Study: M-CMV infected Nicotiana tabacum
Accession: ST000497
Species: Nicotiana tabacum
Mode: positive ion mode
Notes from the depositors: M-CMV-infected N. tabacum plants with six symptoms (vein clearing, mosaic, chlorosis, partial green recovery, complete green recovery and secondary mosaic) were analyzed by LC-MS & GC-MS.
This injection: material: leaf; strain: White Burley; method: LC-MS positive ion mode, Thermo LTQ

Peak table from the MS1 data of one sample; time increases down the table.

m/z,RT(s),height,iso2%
867.1,301,4.9e4,-
322.2,301,4.2e4,-
889.8,301,3.7e4,-
786.5,301,3.4e4,-
860.9,301,3.4e4,-
822.8,301,3.3e4,-
300.4,301,3.1e4,-
976.7,301,2.9e4,-
513.2,301,2.7e4,-
896.8,301,2.6e4,-
869.9,301,2.5e4,-
921.8,301,2.5e4,-
922.9,301,2.5e4,-
864.8,301,2.3e4,-
505.4,301,2.2e4,-
323.3,301,2.1e4,-
342.4,301,2.0e4,-
707.6,301,1.8e4,-
389.4,301,1.7e4,-
928.3,301,1.3e4,-
957.8,302,5.0e4,-
661.6,302,4.3e4,-
699.5,302,4.3e4,-
830.7,302,4.0e4,-
994.6,302,3.8e4,-
787.7,302,3.7e4,-
789.8,302,3.5e4,-
746.7,302,3.5e4,-
742.7,302,3.2e4,-
566.0,302,3.2e4,-
321.4,302,2.8e4,-
905.7,302,2.7e4,-
681.7,302,2.5e4,-
808.3,302,2.4e4,-
758.7,302,2.4e4,-
651.7,302,2.3e4,-
738.5,302,2.3e4,-
505.8,302,2.2e4,-
669.0,302,2.0e4,-
577.6,302,2.0e4,-
763.7,302,2.0e4,-
735.3,302,1.9e4,-
675.7,302,1.8e4,-
774.8,302,1.7e4,-
656.5,302,1.7e4,-
664.6,302,1.6e4,-
723.8,302,1.6e4,-
266.3,302,1.5e4,-
974.8,302,4.8e4,-
244.2,302,4.1e4,-
340.4,302,4.0e4,-
955.9,302,3.9e4,-
816.7,302,3.9e4,-
743.7,302,3.6e4,-
820.7,302,3.4e4,-
780.7,302,3.4e4,-
800.7,302,3.1e4,-
759.6,302,2.7e4,-
289.3,302,2.6e4,-
757.8,302,2.6e4,-
765.7,302,2.6e4,-
724.7,302,2.6e4,-
886.8,302,2.4e4,-
929.8,302,2.4e4,-
764.8,302,2.2e4,-
783.8,302,2.2e4,-
762.7,302,2.0e4,-
978.8,302,1.9e4,-
741.6,302,1.8e4,-
705.4,302,1.7e4,-
273.3,302,1.7e4,-
666.8,302,1.6e4,-
916.0,302,1.4e4,-
369.4,302,1.3e4,-
535.9,302,1.3e4,-
760.6,302,4.7e4,-
818.7,302,4.7e4,-
251.2,302,4.1e4,-
810.8,302,3.9e4,-
679.6,302,3.5e4,-
790.8,302,2.9e4,-
808.8,302,2.8e4,-
969.8,302,2.8e4,-
809.8,302,2.8e4,-
852.8,302,2.6e4,-
767.9,302,2.5e4,-
806.8,302,2.4e4,-
867.9,302,2.4e4,-
834.7,302,2.2e4,-
766.8,302,2.2e4,-
782.7,302,2.2e4,-
669.6,302,2.2e4,-
897.9,302,2.0e4,-
898.8,302,2.0e4,-
716.2,302,1.9e4,-
943.1,302,1.9e4,-
717.4,302,1.9e4,-
334.4,302,1.8e4,-
384.2,302,1.8e4,-
900.7,302,1.7e4,-
